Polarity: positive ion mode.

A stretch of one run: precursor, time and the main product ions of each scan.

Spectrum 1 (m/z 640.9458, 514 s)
<mz>99.0417 115.1137 190.9071 192.0617 204.9956 240.8823 272.8710 278.9786 301.7253 303.8134 303.9168 304.9926 365.1935 397.7601 402.9814 411.0000 545.3635 546.3716 603.4001 622.4491 624.4509 627.9081 637.3987 637.9432 638.4965 638.8199 639.4424 640.9498</mz>
<i>0.02 0.06 0.04 0.03 0.03 0.03 0.03 0.03 0.04 0.02 0.02 0.02 0.02 0.02 0.02 0.04 0.04 0.02 0.02 0.03 0.02 0.04 0.04 0.06 0.02 0.02 0.03 1.00</i>

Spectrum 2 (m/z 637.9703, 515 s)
<mz>115.1118 173.1467 189.0566 195.0660 207.8863 228.1389 281.1124 285.8054 304.9984 311.0130 320.3016 320.8437 336.8155 342.7812 402.7320 405.2242 455.0690 461.9804 473.1545 512.4280 518.9971 530.9202 549.6378 560.0292 581.2738 612.5522 617.4256 637.9691</mz>
<i>0.65 0.49 1.00 0.51 0.51 1.00 0.95 0.57 0.84 0.78 0.51 0.68 0.65 0.59 0.57 0.76 0.68 0.57 0.49 0.57 0.49 0.57 0.95 0.78 0.81 0.57 0.65 0.59</i>

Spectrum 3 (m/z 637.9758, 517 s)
<mz>81.0314 95.0918 176.0532 226.1389 243.1672 283.2659 284.8253 285.8439 286.8075 327.7624 330.2398 358.8110 367.1372 370.7707 385.2876 400.9792 464.3573 468.7002 469.2359 544.6480 548.1619 634.9426 635.5248</mz>
<i>0.61 0.86 0.56 0.69 0.67 0.69 0.64 0.53 0.78 0.61 1.00 0.56 0.50 0.56 0.47 0.78 0.58 0.56 0.50 0.50 0.47 0.47 0.50</i>

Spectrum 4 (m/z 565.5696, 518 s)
<mz>109.0733 134.1105 203.0281 210.0852 252.8745 265.8363 278.9937 281.2990 282.2795 282.3146 283.2964 299.2978 310.3146 311.3227 327.3379 338.1340 342.7734 344.1600 397.7470 414.9655 420.9657 475.3395 523.3237 525.6358 543.0399 562.3724 563.1374 563.2822</mz>
<i>0.17 0.18 0.12 0.11 0.11 0.11 0.15 0.30 0.78 0.15 0.32 0.17 1.00 0.29 0.33 0.16 0.11 0.11 0.21 0.14 0.12 0.12 0.15 0.15 0.17 0.13 0.17 0.12</i>

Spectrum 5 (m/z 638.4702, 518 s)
<mz>163.0957 185.1420 189.1482 214.1573 269.0416 271.1565 272.1945 284.2544 284.8116 303.8367 357.3085 425.7380 471.0386 497.0295 582.8777 591.2388 636.0290 638.4648</mz>
<i>0.92 0.76 0.47 0.74 1.00 0.68 0.61 0.84 0.61 0.47 0.68 0.61 0.45 0.47 0.50 0.53 0.45 0.45</i>

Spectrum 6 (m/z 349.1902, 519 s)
<mz>123.0401 159.1178 171.9771 184.0239 184.8878 250.1491 307.2109</mz>
<i>0.61 0.58 1.00 0.65 0.71 0.68 0.71</i>

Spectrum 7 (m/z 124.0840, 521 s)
<mz>83.0597 107.0614 124.0862</mz>
<i>0.02 0.01 1.00</i>

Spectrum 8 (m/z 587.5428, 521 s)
<mz>109.1002 147.1168 169.0380 184.8893 190.9028 223.0733 303.1849 319.1124 320.0142 364.2841 389.0890 402.7554 436.8891 449.2612 493.2724 539.7079 544.6449 585.4777 585.5236 587.5475</mz>
<i>0.07 0.09 0.09 0.06 0.13 0.06 0.06 0.05 0.07 0.10 0.09 0.07 0.06 0.05 0.07 0.06 0.05 0.09 0.05 1.00</i>

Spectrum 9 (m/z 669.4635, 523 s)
<mz>184.0368 213.1145 217.1020 230.9010 284.0365 284.8097 286.8157 302.7895 302.8192 303.8250 307.1540 329.1193 333.8471 334.9831 374.0827 399.0567 405.1390 446.7152 465.8477 503.0557 518.2977 554.4193 575.0247 649.3773 667.3126 667.4214 669.4658</mz>
<i>0.07 0.08 0.08 0.06 0.09 0.10 0.09 0.09 0.07 0.07 0.09 0.08 0.07 0.09 0.10 0.10 0.06 0.06 0.06 0.07 0.07 0.07 0.06 0.06 0.06 0.08 1.00</i>

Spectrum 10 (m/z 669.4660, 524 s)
<mz>135.0024 165.0137 187.1107 217.1023 272.1463 284.8105 306.1977 310.3184 326.8340 336.8266 441.0608 448.2073 452.7148 452.8958 453.7314 454.7285 464.6812 499.0062 504.2204 561.3863 608.7260 627.6943 640.2200 643.5841 667.4216 667.4665 667.5461 669.4700</mz>
<i>0.05 0.05 0.04 0.04 0.06 0.17 0.04 0.06 0.04 0.05 0.04 0.04 0.04 0.04 0.05 0.05 0.04 0.05 0.04 0.06 0.05 0.06 0.04 0.04 0.08 0.04 0.04 1.00</i>

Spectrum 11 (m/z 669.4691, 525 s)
<mz>115.1003 127.0688 145.1029 148.9824 161.1003 182.8939 216.1140 243.1772 272.1931 284.8057 302.8346 333.0001 352.9027 356.0164 411.3521 453.7231 500.8615 503.6928 603.4130 615.2872 622.0267 634.0593 655.3513 666.4307 666.9810 667.4313 667.4935 669.4627</mz>
<i>0.02 0.02 0.02 0.02 0.02 0.02 0.02 0.03 0.03 0.03 0.03 0.03 0.02 0.02 0.02 0.03 0.02 0.02 0.03 0.02 0.05 0.02 0.02 0.02 0.05 0.02 0.03 1.00</i>

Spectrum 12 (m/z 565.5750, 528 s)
<mz>281.2953 282.2798 283.2862 299.3056 300.3026 309.3248 310.3117 311.3107 312.3305 327.3245 328.3365 565.5670</mz>
<i>0.12 0.79 0.12 0.21 0.06 0.12 0.89 0.26 0.04 0.06 0.06 1.00</i>

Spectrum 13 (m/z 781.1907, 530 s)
<mz>184.8941 194.0899 223.0600 229.0653 270.0117 293.9357 310.1638 311.2055 351.1761 356.0637 358.0634 361.1615 373.1051 373.2313 389.1096 416.0332 429.0862 442.1293 446.1268 448.1100 450.7235 452.7179 489.3867 564.8030 580.2785 614.8149 778.0569 781.1844</mz>
<i>0.03 0.04 0.05 0.05 0.04 0.03 0.04 0.05 0.04 0.03 0.04 0.03 0.06 0.06 0.05 0.05 0.04 0.05 0.06 0.04 0.04 0.04 0.04 0.05 0.04 0.04 0.04 1.00</i>

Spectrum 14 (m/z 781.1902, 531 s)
<mz>132.9901 137.0522 169.0510 173.1171 203.0341 209.0319 223.0345 225.0232 227.0407 232.8917 355.0726 356.0686 371.1052 372.1087 373.1118 384.7417 402.8863 419.1878 442.6936 446.1194 448.1143 564.9559 580.3218 591.4333 609.3969 613.2216 760.8923 781.1864</mz>
<i>0.03 0.05 0.04 0.03 0.04 0.03 0.04 0.03 0.07 0.04 0.04 0.09 0.06 0.11 0.04 0.05 0.05 0.04 0.05 0.04 0.10 0.03 0.05 0.03 0.07 0.03 0.04 1.00</i>

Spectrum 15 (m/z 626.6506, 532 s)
<mz>127.0759 164.9546 190.9029 243.9358 245.9346 254.9265 333.9562 541.0145 558.0265 558.9963 623.0299 624.0424 625.0403</mz>
<i>0.05 0.04 0.16 0.05 0.13 0.06 0.05 0.11 0.06 0.05 1.00 0.27 0.09</i>

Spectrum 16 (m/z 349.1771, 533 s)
<mz>127.0404 172.1098 181.9495 253.1025 299.1532 346.3736</mz>
<i>0.64 1.00 1.00 0.61 1.00 0.93</i>

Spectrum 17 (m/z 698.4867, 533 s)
<mz>129.0538 173.1534 190.9049 253.8637 321.0063 357.9259 359.7938 365.2502 389.0543 426.3554 472.7952 472.8269 490.9918 495.0909 527.7229 531.0988 555.2848 623.4267 654.9804 678.6896 685.7730 695.5442 698.4853</mz>
<i>0.10 0.12 0.33 0.10 0.08 0.09 0.07 0.08 0.07 0.06 0.12 0.06 0.07 0.09 0.07 0.06 0.09 0.07 0.08 0.10 0.06 0.08 1.00</i>

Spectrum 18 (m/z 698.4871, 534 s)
<mz>107.9633 161.1173 173.0820 190.8994 191.8925 194.1008 195.0656 202.9947 231.2007 258.8853 264.9414 285.8074 286.8091 340.7761 359.7518 415.1519 461.1854 461.7068 522.9676 531.1714 575.0605 603.0601 650.9131 687.4947 695.2936 696.3541 696.6191 698.4864</mz>
<i>0.03 0.02 0.02 0.05 0.02 0.02 0.03 0.02 0.02 0.02 0.02 0.03 0.02 0.02 0.02 0.02 0.02 0.02 0.02 0.02 0.02 0.03 0.03 0.02 0.03 0.02 0.02 1.00</i>

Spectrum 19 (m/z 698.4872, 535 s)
<mz>115.1077 159.0526 191.8999 203.0445 208.9142 214.1579 243.1562 272.1992 284.8181 328.3268 339.1461 358.8271 371.2418 529.3502 530.1151 557.4164 564.0201 584.9442 603.5721 608.7123 661.0068 679.0845 685.0903 688.0001 688.5250 696.0087 696.5069 698.4843</mz>
<i>0.03 0.06 0.08 0.06 0.07 0.04 0.03 0.03 0.04 0.05 0.03 0.05 0.05 0.04 0.04 0.05 0.06 0.04 0.05 0.04 0.05 0.05 0.06 0.04 0.05 0.08 0.08 1.00</i>

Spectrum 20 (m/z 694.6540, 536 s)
<mz>165.1319 189.1518 190.9019 191.8973 192.8971 208.9150 267.1571 283.1487 302.8325 305.2122 306.0038 344.7718 358.8210 359.8036 388.2686 404.1068 419.8824 420.7961 452.7283 460.0219 510.7282 530.2217 544.4084 548.7943 622.4018 657.4100 675.0448 687.4785</mz>
<i>0.21 0.22 1.00 0.22 0.26 0.34 0.21 0.25 0.18 0.17 0.16 0.16 0.27 0.23 0.17 0.16 0.27 0.30 0.21 0.28 0.21 0.20 0.25 0.19 0.17 0.19 0.20 0.21</i>

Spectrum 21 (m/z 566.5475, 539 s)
<mz>195.0975 206.1955 228.0062 265.1155 281.3000 282.2793 283.2778 299.3064 309.3238 310.3115 311.2913 311.3191 327.3438 328.3340 352.8083 399.1709 407.3530 521.9864 563.4083</mz>
<i>0.06 0.06 0.04 0.04 0.17 1.00 0.13 0.26 0.19 0.88 0.12 0.11 0.16 0.04 0.06 0.05 0.05 0.04 0.07</i>

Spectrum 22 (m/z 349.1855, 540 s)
<mz>347.2572 349.1856</mz>
<i>0.05 1.00</i>

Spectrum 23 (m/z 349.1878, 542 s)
<mz>304.8304 332.1692 346.6807 347.1682 349.1832</mz>
<i>0.06 0.07 0.06 0.05 1.00</i>

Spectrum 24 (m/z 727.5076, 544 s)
<mz>118.9688 188.8992 190.8915 249.0875 258.8918 284.7952 286.8131 290.8324 342.7737 352.8037 373.1785 394.9256 395.9140 423.2694 557.9893 562.9189 598.1647 605.8527 685.4188 686.4727 691.1714 703.0170 705.5834 720.0685 724.3734 725.4048 725.5272 727.5078</mz>
<i>0.05 0.09 0.10 0.09 0.11 0.08 0.05 0.07 0.05 0.06 0.06 0.06 0.05 0.06 0.06 0.06 0.08 0.05 0.05 0.05 0.08 0.07 0.05 0.06 0.05 0.05 0.06 1.00</i>

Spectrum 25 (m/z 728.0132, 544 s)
<mz>162.9054 190.9032 191.0418 196.0687 214.1635 223.0925 228.0804 244.1740 245.2194 248.0308 260.8803 284.8107 295.1591 317.2910 333.1606 376.7863 393.1883 394.9006 417.0367 612.4811 659.4698 664.0375 685.4314 707.0665 713.0489 717.0028 725.5399 728.0111</mz>
<i>0.12 0.07 0.06 0.07 0.14 0.05 0.06 0.07 0.05 0.07 0.06 0.05 0.06 0.06 0.08 0.07 0.08 0.06 0.06 0.07 0.06 0.11 0.19 0.05 0.08 0.11 0.05 1.00</i>

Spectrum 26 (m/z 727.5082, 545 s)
<mz>115.0935 115.1084 173.1465 176.0803 185.1330 190.8982 208.9123 217.1008 219.9121 280.1061 302.8174 323.7986 331.9513 369.8067 400.7267 445.2900 465.0151 487.3304 560.8729 609.4031 659.4601 685.4459 686.4174 725.0382 725.2195 725.3378 725.5301 727.5087</mz>
<i>0.06 0.05 0.04 0.05 0.05 0.08 0.04 0.06 0.05 0.04 0.05 0.04 0.06 0.04 0.04 0.04 0.04 0.04 0.04 0.04 0.05 0.05 0.04 0.04 0.05 0.04 0.07 1.00</i>

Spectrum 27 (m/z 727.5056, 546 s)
<mz>85.0275 163.1453 209.9129 226.1320 243.1816 254.1092 302.8360 310.8765 331.2022 335.1982 336.9906 342.7836 391.7498 392.9056 395.0635 423.0504 516.9196 541.0125 547.6409 552.6477 627.5765 648.9345 707.3467 724.5475 725.0586 725.5527 725.9729 727.5106</mz>
<i>0.05 0.03 0.04 0.03 0.04 0.03 0.02 0.04 0.03 0.03 0.03 0.02 0.03 0.03 0.03 0.02 0.03 0.03 0.05 0.02 0.03 0.03 0.04 0.04 0.03 0.04 0.03 1.00</i>

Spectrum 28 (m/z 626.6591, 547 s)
<mz>126.0777 170.9713 179.0714 183.9526 185.9487 190.9013 191.9013 205.9781 206.9672 208.9103 209.9138 210.9156 241.9456 246.9199 249.1035 271.0157 287.9495 288.8335 333.9481 458.9872 463.3817 468.1504 541.0122 542.0192 560.0057 623.0280 624.0384 625.0446</mz>
<i>0.05 0.05 0.05 0.06 0.06 0.26 0.06 0.05 0.06 0.05 0.07 0.05 0.05 0.10 0.07 0.06 0.05 0.05 0.05 0.09 0.05 0.06 0.11 0.05 0.05 1.00 0.41 0.11</i>

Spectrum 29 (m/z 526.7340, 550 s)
<mz>95.0849 135.0023 188.9050 190.9018 191.9053 192.8997 193.0873 195.0217 203.0471 208.9097 235.1311 240.2694 261.1854 291.0774 296.9022 342.7763 354.1492 358.7972 359.1122 360.1034 364.1758 461.0276 507.4604 524.4735</mz>
<i>0.05 0.07 0.15 1.00 0.13 0.09 0.05 0.05 0.06 0.20 0.04 0.06 0.07 0.05 0.08 0.09 0.06 0.04 0.06 0.10 0.04 0.05 0.05 0.05</i>

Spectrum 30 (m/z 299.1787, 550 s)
<mz>90.9797 101.0478 184.8878 253.1767 279.2650 283.1711 297.1894 297.2425</mz>
<i>0.57 0.97 1.00 0.65 0.54 0.57 0.70 0.43</i>

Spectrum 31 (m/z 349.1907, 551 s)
<mz>295.9254 347.1638</mz>
<i>0.27 1.00</i>

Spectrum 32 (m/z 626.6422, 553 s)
<mz>188.9056 190.9021 191.8908 209.8934 227.9311 245.9394 246.9259 247.9368 250.9359 269.9410 274.9365 289.9350 290.9441 295.0960 331.9499 353.9520 373.9639 395.9736 415.9717 477.0005 478.0023 559.0396 622.7259 623.0324 623.4818 624.0345 625.0031 625.0496</mz>
<i>0.04 0.21 0.04 0.04 0.05 0.07 0.08 0.05 0.04 0.05 0.07 0.06 0.07 0.05 0.06 0.05 0.06 0.10 0.06 0.07 0.06 0.06 0.05 1.00 0.08 0.35 0.06 0.09</i>

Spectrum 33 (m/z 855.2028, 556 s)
<mz>149.0381 166.0972 211.0128 224.0717 268.0015 281.0490 287.0011 300.0610 351.2528 357.0660 358.0703 362.0085 365.1700 371.1028 373.1164 381.3775 417.0361 446.1370 447.3584 454.9727 502.8867 521.1499 531.9826 577.1252 628.0435 851.5475 852.5667 855.2053</mz>
<i>0.07 0.05 0.07 0.05 0.07 0.06 0.05 0.06 0.05 0.06 0.05 0.05 0.05 0.19 0.05 0.06 0.05 0.05 0.05 0.05 0.05 0.05 0.07 0.06 0.06 0.06 0.06 1.00</i>

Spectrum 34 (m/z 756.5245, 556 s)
<mz>100.0922 123.0827 150.0771 162.9994 180.0688 200.8899 201.9704 244.9583 249.1508 256.0806 259.1369 284.8212 301.0948 330.2274 419.8215 431.0606 578.9774 691.4252 717.9089 722.9684 734.1027 735.5236 740.5387 747.7307 753.5203 753.7468 753.9275 756.5287</mz>
<i>0.04 0.06 0.08 0.05 0.06 0.05 0.07 0.06 0.07 0.05 0.07 0.05 0.06 0.07 0.07 0.05 0.05 0.05 0.06 0.05 0.05 0.05 0.05 0.06 0.06 0.05 0.05 1.00</i>

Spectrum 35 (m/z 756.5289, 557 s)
<mz>115.0702 149.0822 173.0849 173.1555 190.9014 195.0605 217.1100 226.8799 256.9971 258.8897 266.0712 299.0615 301.7144 309.1391 370.0414 385.7437 416.9175 450.3582 452.7298 464.7055 550.0991 592.6623 621.0635 713.7896 733.9791 745.5198 753.5708 756.5277</mz>
<i>0.05 0.03 0.09 0.03 0.04 0.03 0.03 0.03 0.06 0.03 0.03 0.03 0.05 0.04 0.04 0.04 0.05 0.03 0.04 0.03 0.03 0.03 0.04 0.04 0.03 0.04 0.03 1.00</i>

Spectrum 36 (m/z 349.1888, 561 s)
<mz>83.0212 115.9667 120.9995 162.1352 237.9282 303.2292 319.0461 333.9470 347.1704 349.1850</mz>
<i>0.05 0.05 0.04 0.06 0.04 0.04 0.03 0.04 0.11 1.00</i>

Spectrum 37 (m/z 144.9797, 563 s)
<mz>121.9666 131.9570 144.9803</mz>
<i>1.00 0.19 0.18</i>

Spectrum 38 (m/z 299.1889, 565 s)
<mz>89.0234 140.9589 177.0860 231.0434 234.1034 240.1056 242.9296 283.1680</mz>
<i>0.55 0.58 0.76 1.00 0.45 0.42 0.66 0.42</i>

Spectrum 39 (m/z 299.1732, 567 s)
<mz>139.9863 168.8868 183.0774 184.8901 245.1595 253.1720 254.1859 269.0822 273.1154 283.1678</mz>
<i>0.54 0.63 0.74 1.00 0.54 0.46 0.54 0.57 0.60 0.51</i>

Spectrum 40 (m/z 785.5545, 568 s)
<mz>82.9460 90.9759 124.0879 200.0159 203.0540 213.0826 222.0864 223.0979 282.8199 284.8026 331.1964 342.7787 349.0280 352.9098 451.8637 452.1394 452.7509 465.3284 474.8786 476.9026 519.4503 574.7574 593.4898 608.9962 614.2746 616.4760 731.2464 785.5459</mz>
<i>0.06 0.06 0.10 0.08 0.08 0.09 0.07 0.06 0.06 0.10 0.08 0.07 0.06 0.06 0.08 0.08 0.08 0.08 0.07 0.07 0.06 0.09 0.07 0.06 0.07 0.07 0.07 1.00</i>

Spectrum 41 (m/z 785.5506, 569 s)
<mz>133.9974 184.8929 189.1228 223.0959 258.9539 269.1780 275.8796 281.2289 282.0369 288.8185 336.8109 377.0103 411.0050 431.2971 447.0385 447.3488 448.9007 487.3518 543.4036 569.0850 617.6741 618.8221 623.0587 674.7844 720.0065 781.9969 783.5792 785.5498</mz>
<i>0.11 0.16 0.11 0.13 0.12 0.09 0.21 0.12 0.10 0.11 0.09 0.10 0.10 0.16 0.12 0.14 0.09 0.10 0.12 0.08 0.08 0.08 0.09 0.08 0.11 0.11 0.11 1.00</i>

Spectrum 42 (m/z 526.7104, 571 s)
<mz>114.0387 129.9856 149.0451 188.9023 189.0489 190.9006 191.0260 191.9086 208.9115 209.9123 215.0349 249.1080 265.9556 281.0511 294.9326 345.1246 358.8193 359.2367 361.1562 366.0234 524.3242 525.0024</mz>
<i>0.07 0.05 0.05 0.19 0.05 1.00 0.09 0.09 0.29 0.06 0.05 0.06 0.05 0.07 0.05 0.05 0.05 0.05 0.07 0.06 0.05 0.08</i>

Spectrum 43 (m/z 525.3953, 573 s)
<mz>80.9465 90.9743 99.1150 118.9734 155.0134 187.8931 190.8999 191.9032 208.9130 210.9871 305.1789 344.7801 359.0629 368.9952 426.7356 469.3509 479.9868 481.1977 481.2789 484.9910 499.0712 500.9933 522.5967 525.3958</mz>
<i>0.06 0.04 0.06 0.05 0.05 0.05 1.00 0.11 0.25 0.05 0.05 0.04 0.05 0.04 0.06 0.06 0.05 0.04 0.05 0.05 0.05 0.05 0.08 0.48</i>

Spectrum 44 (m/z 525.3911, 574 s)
<mz>93.0290 123.0404 126.0866 134.9986 185.0606 188.9104 190.8993 191.8998 206.9212 208.9130 221.1286 225.0715 273.1287 295.2342 308.2840 356.9590 358.7974 359.0729 359.1636 361.9778 387.0799 440.0049 442.9736 506.3780 521.4913 522.6115 523.6235 525.3904</mz>
<i>0.06 0.05 0.05 0.08 0.05 0.05 1.00 0.06 0.05 0.17 0.04 0.05 0.05 0.05 0.04 0.04 0.05 0.04 0.04 0.04 0.06 0.05 0.05 0.06 0.05 0.06 0.07 0.16</i>

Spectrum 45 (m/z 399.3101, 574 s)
<mz>124.0837 147.9653 168.1455 189.9447 190.9014 261.1263 284.8136 284.9766 305.2852 315.0345 327.1905 352.8103 357.9956 373.9583 378.0059 397.3148 399.3073</mz>
<i>0.05 0.06 0.05 0.08 0.09 0.05 0.12 0.08 0.08 0.07 0.06 0.08 0.07 0.05 0.08 0.10 1.00</i>

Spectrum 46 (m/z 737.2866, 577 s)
<mz>80.9479 117.0872 125.0668 173.0785 190.8975 219.1568 228.9664 234.0562 278.8555 345.1096 398.8604 403.0685 410.9278 416.7796 457.2514 461.2238 481.3073 565.0410 566.9246 568.9558 569.2969 569.3821 570.3355 570.3849 570.4854 571.3893 653.2151 694.0197</mz>
<i>0.05 0.05 0.05 0.09 0.12 0.05 0.05 0.04 0.05 0.04 0.05 0.05 0.06 0.04 0.08 0.05 0.06 0.05 0.04 0.08 0.05 1.00 0.07 0.56 0.05 0.11 0.04 0.04</i>

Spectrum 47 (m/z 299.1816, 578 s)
<mz>113.0414 119.1032 164.9051 193.0092 218.1080 219.0199 253.1782 254.1780 255.0702 256.9596 299.1849</mz>
<i>0.06 0.11 0.08 0.09 0.05 0.06 0.06 0.08 0.06 0.11 1.00</i>

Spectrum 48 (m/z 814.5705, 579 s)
<mz>187.0748 203.0459 214.1535 306.8018 371.1967 386.8382 390.0190 397.9136 408.8632 408.9534 461.2510 465.0058 478.9707 492.9646 500.2043 507.0017 512.6879 568.3587 575.7154 578.9793 608.9384 642.4636 651.0789 715.3389 727.1975 734.1395 811.9210 814.5723</mz>
<i>0.08 0.05 0.07 0.05 0.06 0.06 0.08 0.05 0.06 0.06 0.09 0.08 0.08 0.07 0.07 0.07 0.07 0.05 0.06 0.05 0.05 0.08 0.06 0.06 0.05 0.06 0.06 1.00</i>

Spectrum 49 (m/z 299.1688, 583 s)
<mz>82.9387 89.0542 125.0908 129.9863 133.0916 133.9748 147.9967 180.0928 184.8905 253.1822 258.1317 265.0488 297.1479</mz>
<i>0.80 0.48 0.78 0.45 0.60 0.60 0.48 0.48 0.58 1.00 0.48 0.45 0.90</i>

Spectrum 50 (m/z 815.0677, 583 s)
<mz>173.0786 193.0802 203.0751 207.0122 215.0907 241.0294 250.1580 272.1938 290.8241 296.7818 308.8106 314.0800 365.0592 383.0021 428.8563 439.9487 559.0146 575.9725 583.0046 587.5529 645.5043 650.6323 719.4919 787.0403 811.0319 811.6675 812.1017 812.6254</mz>
<i>0.74 0.54 0.74 1.00 0.57 0.63 0.54 0.74 0.63 0.60 0.97 0.89 0.71 0.57 0.74 0.66 0.57 0.51 0.54 0.51 0.71 0.60 0.69 0.60 0.51 0.71 0.60 0.74</i>

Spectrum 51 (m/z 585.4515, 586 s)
<mz>80.9457 82.9454 138.9000 173.0878 183.0636 190.9046 200.9283 205.0453 266.0004 267.1194 304.1899 416.7690 418.2489 427.9878 435.1537 474.4120 518.9838 530.3817 546.9191 564.5480 564.9628 572.4929 585.4473</mz>
<i>0.09 0.03 0.03 0.07 0.06 0.07 0.04 0.06 0.04 0.03 0.03 0.04 0.04 0.04 0.03 0.03 0.04 0.11 0.04 0.03 0.03 0.05 1.00</i>
